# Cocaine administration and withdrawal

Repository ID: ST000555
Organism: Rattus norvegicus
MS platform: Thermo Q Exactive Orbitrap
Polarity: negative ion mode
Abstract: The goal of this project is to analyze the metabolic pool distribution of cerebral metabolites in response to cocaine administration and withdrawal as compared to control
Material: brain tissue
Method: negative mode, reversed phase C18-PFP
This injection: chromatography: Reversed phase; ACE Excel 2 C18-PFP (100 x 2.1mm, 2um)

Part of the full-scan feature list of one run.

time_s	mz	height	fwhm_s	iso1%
347	700.8	9.6e3	2	-
347	540.2	9.6e3	2	-
347	622.3	8.7e3	5	-
347	621.5	7.1e3	2	-
347	600.4	6.8e3	4	-
347	976.2	6.2e3	2	-
347	829.8	6.2e3	2	-
347	888.4	2.7e4	3	-
347	940.4	1.6e4	2	-
347	850.4	1.4e4	2	-
347	728.6	1.4e4	6	-
347	913.2	1.1e4	4	-
347	250.3	7.4e3	2	-
347	151.1	7.0e3	11	-
348	959.2	2.3e4	1	-
348	925.6	1.9e4	3	-
348	747.6	1.9e4	3	51
348	922.5	1.8e4	2	-
348	199.1	1.6e4	7	-
348	635.9	1.6e4	5	-
348	851.5	1.4e4	3	51
348	818.4	1.3e4	3	-
348	699.4	1.1e4	6	-
348	733.6	9.8e3	4	-
348	670.4	7.3e3	7	-
348	982.6	6.7e3	4	-
348	645.2	4.8e4	2	-
348	606.9	2.3e4	4	-
348	878.3	2.0e4	7	-
348	964.4	1.9e4	5	60
348	609.1	1.8e4	4	-
348	955.0	1.5e4	8	-
348	933.1	1.4e4	4	-
348	929.7	1.3e4	4	-
348	651.1	1.3e4	5	-
348	882.3	1.2e4	4	-
348	803.8	1.1e4	3	-
348	961.9	8.8e3	4	-
348	948.8	8.8e3	3	48
348	973.2	8.7e3	5	-
348	355.0	7.0e3	3	-
348	800.4	6.7e3	4	-
348	155.1	6.3e3	8	-
348	227.3	2.9e4	6	-
348	860.6	2.2e4	7	-
348	713.6	2.0e4	2	53
348	504.4	1.9e4	3	38
348	942.4	1.5e4	3	-
348	702.2	1.3e4	3	-
348	946.0	1.1e4	4	-
348	228.3	1.0e4	4	-
348	715.6	9.5e3	2	-
348	440.8	9.3e3	4	-
349	834.7	3.8e4	2	-
349	903.6	3.6e4	2	-
349	760.6	3.4e4	10	-
349	371.0	2.6e4	2	-
349	379.4	2.2e4	3	-
349	443.4	2.0e4	2	-
349	370.0	1.8e4	1	-
349	381.4	1.6e4	2	-
349	361.4	1.5e4	4	-
349	247.1	1.2e4	3	-
349	842.7	1.1e4	4	-
349	703.8	1.0e4	3	-
349	801.7	7.9e3	5	-
349	624.6	7.6e3	4	-
349	369.1	3.2e4	3	-
349	567.9	3.2e4	2	-
349	569.0	2.1e4	2	-
349	651.5	1.8e4	7	-
349	980.1	1.5e4	6	-
349	435.0	1.4e4	2	-
349	703.1	1.3e4	4	-
349	788.4	1.2e4	4	-
349	953.1	1.2e4	7	-
349	699.0	1.1e4	2	-
349	984.0	1.0e4	3	-
349	985.8	9.6e3	2	-
349	449.5	9.4e3	4	-
349	654.5	9.0e3	6	-
349	817.6	8.3e3	4	-
349	802.6	7.5e3	2	-
349	601.3	7.5e3	4	-
349	745.5	7.1e3	4	-
349	812.4	6.6e3	4	-
349	530.4	6.4e3	5	-
350	904.3	4.1e4	8	-
350	630.6	2.3e4	2	-
350	606.7	2.2e4	2	-
350	185.0	1.6e4	7	-
350	982.1	1.3e4	3	-
350	636.3	1.3e4	3	-
350	920.8	1.2e4	4	-
350	594.1	1.1e4	3	-
350	979.2	1.1e4	4	-
350	732.7	1.1e4	2	-
350	577.8	9.5e3	2	-
350	740.7	8.8e3	2	-
350	794.2	7.7e3	4	-
350	781.3	6.0e3	4	-
350	892.3	1.7e4	4	-
350	985.2	1.4e4	3	-
350	939.0	1.4e4	6	-
350	983.5	1.2e4	2	-
350	974.5	7.1e3	7	-
350	619.7	6.9e3	2	-
350	930.2	3.2e4	7	92
350	897.6	2.7e4	3	78
350	818.2	2.1e4	8	-
350	963.2	1.7e4	4	-
350	341.3	1.5e4	3	33
350	398.2	1.4e4	4	-
350	919.1	1.4e4	4	-
350	731.6	1.4e4	6	-
350	845.9	8.7e3	2	-
350	250.4	7.7e3	4	-
350	766.3	7.7e3	3	-
350	786.1	6.8e3	4	-
351	473.9	5.0e4	2	-
351	401.2	2.8e4	3	-
351	898.1	2.4e4	5	-
351	460.3	2.2e4	5	44
351	397.5	1.9e4	2	-
351	917.5	1.7e4	6	-
351	348.4	1.3e4	6	-
351	669.5	1.3e4	4	-
351	906.1	1.3e4	4	-
351	954.4	1.1e4	6	-
351	940.7	1.1e4	3	-
351	919.8	1.1e4	7	-
351	994.3	9.9e3	10	52
351	828.4	9.7e3	9	-
351	977.3	9.3e3	3	-
351	656.7	1.5e4	4	-
351	962.3	1.4e4	6	-
351	841.4	8.6e3	3	-
351	940.0	7.9e3	3	-
351	765.2	7.2e3	5	-
351	453.5	6.7e3	2	-
351	165.1	6.3e3	6	-
352	915.1	4.2e4	10	-
352	400.8	3.3e4	4	-
352	905.4	2.9e4	10	-
352	475.4	1.9e4	3	-
352	473.3	1.6e4	2	-
352	650.7	1.6e4	5	-
352	184.1	1.5e4	8	-
352	143.1	1.5e4	2	-
352	803.3	1.2e4	3	-
352	618.6	1.2e4	4	-
352	610.3	1.1e4	7	58
352	973.7	1.0e4	5	-
352	623.2	4.4e4	2	-
352	624.1	3.3e4	2	44
352	912.6	2.1e4	5	-
352	657.1	2.0e4	4	-
352	668.9	1.9e4	2	-
352	864.6	1.8e4	3	68
352	643.2	1.7e4	5	66
352	985.7	1.4e4	3	-
352	101.0	1.4e4	10	-
352	774.6	1.3e4	9	-
352	671.1	1.3e4	4	-
352	265.2	1.2e4	7	-
352	960.7	1.2e4	5	-
352	828.1	1.2e4	2	-
352	879.4	1.1e4	8	-
352	628.5	1.1e4	9	-
352	494.5	9.9e3	4	-
352	545.4	7.9e3	3	-
352	847.1	7.1e3	6	-
352	197.1	6.6e3	9	-
352	638.9	5.2e4	2	60
352	357.0	4.9e4	3	-
352	903.2	3.5e4	7	-
352	877.3	3.4e4	12	-
352	820.3	2.6e4	8	-
352	492.4	2.5e4	3	-
352	400.3	2.2e4	3	-
352	358.1	2.0e4	3	-
352	908.8	1.5e4	6	-
352	829.3	1.4e4	3	-
352	642.6	1.2e4	4	-
352	686.9	1.1e4	10	-
352	590.3	9.7e3	4	-
352	969.4	8.6e3	10	-
352	713.3	8.1e3	5	-
352	975.1	6.6e3	2	-
352	707.5	6.2e3	4	-
353	620.0	5.2e4	2	37
353	890.1	4.1e4	8	-
353	325.5	3.4e4	3	-
353	929.6	2.1e4	2	-
353	834.9	1.7e4	4	-
353	973.3	1.5e4	4	-
353	619.2	1.2e4	3	-
353	970.3	1.1e4	8	-
353	631.5	9.5e3	2	-
353	815.5	9.4e3	5	-
353	474.5	9.0e3	2	-
353	872.6	7.6e3	3	-
353	839.4	6.6e3	2	-
353	968.3	6.0e3	5	-
353	825.9	3.0e4	4	-
353	603.7	2.2e4	2	-
353	387.4	1.8e4	3	-
353	891.9	1.8e4	6	-
353	819.2	1.8e4	9	-
353	958.5	1.7e4	6	-
353	723.9	1.7e4	2	54
353	688.9	1.5e4	6	-
353	658.3	1.3e4	6	-
353	957.4	1.3e4	4	-
353	793.7	1.2e4	4	-
353	745.5	1.2e4	3	-
353	954.0	1.2e4	2	-
353	923.8	1.2e4	3	-
353	397.2	1.1e4	2	-
353	729.7	1.0e4	9	-
353	752.7	9.2e3	3	-
353	324.5	9.1e3	3	-
353	322.3	9.1e3	2	-
353	895.4	7.8e3	4	-
353	992.2	7.7e3	3	-
354	581.5	4.2e4	2	-
354	665.4	3.1e4	2	-
354	390.5	3.1e4	3	-
354	916.2	2.3e4	6	-
354	604.1	1.8e4	3	-
354	462.3	1.8e4	2	-
354	924.3	1.7e4	8	-
354	605.1	1.7e4	4	-
354	732.6	1.2e4	4	-
354	767.5	1.1e4	4	-
354	495.4	7.3e3	4	-
354	780.1	6.9e3	3	-
354	788.5	6.0e3	6	-
354	368.3	3.8e4	2	-
354	376.2	3.0e4	2	-
354	367.3	2.5e4	3	-
354	369.4	2.4e4	3	-
354	687.6	1.9e4	3	-
354	297.3	1.8e4	5	-
354	763.5	1.4e4	4	-
354	406.7	1.2e4	4	-
354	960.2	1.1e4	6	-
354	847.4	1.1e4	4	-
354	848.2	9.8e3	4	-
354	549.5	9.7e3	6	-
354	896.0	9.0e3	4	-
354	829.6	8.6e3	3	-
354	705.4	6.4e3	4	-
354	381.5	6.0e3	2	-
354	410.2	2.4e4	3	-
354	913.6	2.3e4	6	-
354	382.3	1.8e4	3	39
354	744.6	1.7e4	9	-
354	637.2	1.5e4	4	-
354	418.3	1.4e4	2	-
354	355.1	1.3e4	3	-
354	685.1	1.1e4	2	-
354	805.5	1.0e4	4	-
354	987.9	9.1e3	6	-
354	507.5	7.9e3	7	-
354	854.5	7.7e3	3	-
354	786.5	7.7e3	12	-
355	676.8	2.6e4	2	-
355	444.3	2.5e4	3	-
355	791.5	2.3e4	6	-
355	641.1	1.7e4	1	-
355	719.4	1.6e4	2	-
355	989.0	1.4e4	3	-
355	773.7	1.3e4	3	-
355	566.5	1.2e4	4	-
355	795.9	1.1e4	8	-
355	919.3	1.1e4	4	-
355	881.4	1.0e4	3	-
355	962.0	9.9e3	3	-
355	955.4	9.8e3	4	-
355	591.9	9.2e3	3	-
355	996.2	8.4e3	13	-
355	837.9	7.5e3	5	-
355	698.6	6.9e3	4	-
355	464.4	6.0e3	2	-
355	401.2	4.8e4	2	33
355	634.8	2.8e4	7	56
355	485.9	2.8e4	3	34
355	577.9	2.8e4	3	45
355	653.3	2.1e4	3	-
355	530.3	1.8e4	3	-
355	669.2	1.5e4	3	-
355	683.5	1.4e4	3	-
355	508.5	1.2e4	2	-
355	724.4	1.2e4	3	-
355	424.6	1.2e4	4	-
355	667.1	1.1e4	6	-
355	576.9	1.0e4	4	-
355	967.8	9.7e3	3	-
355	984.5	9.3e3	5	-
355	804.5	8.8e3	5	-
355	431.3	8.0e3	9	-
355	470.3	7.7e3	4	-
355	993.1	7.4e3	3	-
355	449.5	6.3e3	5	-
356	341.2	4.6e4	2	32
356	500.0	4.5e4	3	43
356	639.8	4.1e4	2	-
356	826.1	3.6e4	10	-
356	400.6	3.6e4	1	-
356	241.3	3.5e4	3	19
356	897.1	2.1e4	3	-
356	651.0	1.4e4	5	-
356	323.3	1.4e4	3	-
356	883.3	1.3e4	8	-
356	399.2	1.0e4	4	-
356	824.1	9.1e3	4	-
356	316.3	7.2e3	3	-
356	843.9	6.0e3	4	-
356	554.5	6.0e3	3	-
356	891.2	3.0e4	9	-
356	540.4	1.7e4	3	53
356	657.6	1.7e4	2	-
356	654.1	1.4e4	3	-
356	947.5	1.3e4	4	-
356	443.3	1.3e4	3	-
356	413.3	1.1e4	2	-
356	733.4	6.5e3	5	-
356	764.6	1.8e4	7	-
356	923.1	1.7e4	7	-
356	423.7	1.7e4	3	-
356	429.1	1.6e4	4	-
356	918.3	1.5e4	5	-
356	725.5	1.3e4	2	-
356	506.3	1.1e4	2	-
356	711.5	1.0e4	6	-
356	365.3	9.2e3	9	-
356	740.7	9.0e3	3	-
356	801.6	8.3e3	3	-
356	813.9	7.3e3	5	-
356	812.5	6.8e3	5	-
356	512.5	6.1e3	2	-
357	915.4	3.3e4	4	-
357	884.4	2.0e4	2	-
357	938.2	2.0e4	11	-
357	990.2	1.9e4	3	-
357	929.2	1.7e4	3	-
357	625.3	1.6e4	7	-
357	184.1	1.5e4	4	-
357	982.4	1.2e4	3	-
357	985.4	9.7e3	3	-
357	183.1	9.5e3	6	-
357	972.3	8.6e3	7	-
357	851.5	8.6e3	5	-
357	522.0	7.6e3	3	-
357	824.9	7.5e3	2	-
357	649.7	2.7e4	12	-
357	433.4	2.0e4	2	-
357	731.6	1.7e4	3	-
357	473.4	1.6e4	6	-
357	681.7	1.4e4	3	-
357	523.3	1.4e4	3	-
357	792.7	1.4e4	5	-
357	787.7	1.2e4	1	-
357	966.1	1.2e4	4	-
357	920.3	1.2e4	4	-
357	535.5	1.1e4	4	-
357	604.4	8.7e3	2	-
357	954.4	8.7e3	2	-
357	959.9	8.6e3	2	-
357	308.3	6.7e3	2	-
357	770.5	6.4e3	3	-
357	295.4	6.1e3	5	-
358	717.6	3.9e4	25	-
358	754.6	3.8e4	3	-
358	911.6	3.6e4	10	-
358	335.3	3.2e4	2	-
358	902.4	2.6e4	5	-
358	980.8	2.2e4	4	-
358	334.4	1.9e4	4	-
358	842.4	1.9e4	2	60
358	691.1	1.8e4	3	-
358	291.3	1.8e4	3	-
358	896.2	1.8e4	4	-
358	952.9	1.7e4	5	-
358	374.1	1.6e4	2	-
358	643.2	1.4e4	4	-
358	438.3	1.2e4	3	-
358	992.7	1.2e4	3	-
358	961.1	1.2e4	2	-
358	655.1	1.2e4	6	-
358	677.4	1.2e4	3	-
358	259.3	1.1e4	7	-
358	941.5	1.1e4	4	-
358	173.0	1.1e4	7	-
358	946.7	1.1e4	3	-
358	839.2	1.0e4	5	-
358	677.9	1.0e4	4	-
358	349.3	1.0e4	2	-
358	800.5	8.4e3	5	-
